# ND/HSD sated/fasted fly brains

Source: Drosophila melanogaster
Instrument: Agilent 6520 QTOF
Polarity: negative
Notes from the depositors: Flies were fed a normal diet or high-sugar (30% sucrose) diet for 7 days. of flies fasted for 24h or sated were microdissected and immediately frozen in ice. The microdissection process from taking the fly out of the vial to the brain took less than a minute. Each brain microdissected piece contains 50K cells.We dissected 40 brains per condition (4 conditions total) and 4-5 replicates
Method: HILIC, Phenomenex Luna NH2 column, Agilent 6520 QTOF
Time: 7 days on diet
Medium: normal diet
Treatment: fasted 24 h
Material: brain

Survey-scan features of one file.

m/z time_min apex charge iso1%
293.889 17.19 9.2e2 - -
337.897 17.21 6.7e2 - -
171.140 17.27 6.8e2 - -
134.971 17.29 8.3e2 - -
78.959 17.29 7.6e2 - -
194.937 17.31 1.6e3 - -
176.981 17.32 9.2e2 - -
258.919 17.34 2.4e3 - -
150.936 17.34 1.4e3 - -
257.922 17.34 6.9e2 - -
188.902 17.37 1.2e3 - -
236.862 17.37 9.6e2 - -
176.042 17.37 8.6e2 - -
283.105 17.37 6.6e2 - -
212.911 17.39 8.2e2 - -
190.898 17.39 6.9e2 - -
176.928 17.42 8.8e2 - -
270.928 17.42 6.9e2 - -
270.881 17.44 1.6e3 - -
122.968 17.44 1.1e3 - -
171.137 17.44 9.3e2 - -
165.021 17.44 7.9e2 - -
259.919 17.44 6.9e2 - -
248.871 17.46 8.8e2 - -
137.936 17.46 8.4e2 - -
337.901 17.46 7.0e2 - -
370.867 17.47 1.7e3 - -
152.931 17.47 1.1e3 - -
176.046 17.47 8.9e2 - -
353.857 17.47 7.3e2 - -
354.854 17.47 7.1e2 - -
983.994 17.47 6.8e2 - -
192.903 17.49 2.0e3 - -
212.907 17.49 9.6e2 - -
257.925 17.49 7.3e2 - -
154.063 17.49 7.1e2 - -
157.123 17.51 1.7e3 - -
214.917 17.51 1.6e3 - -
247.045 17.54 8.8e2 - -
220.887 17.56 1.6e3 - -
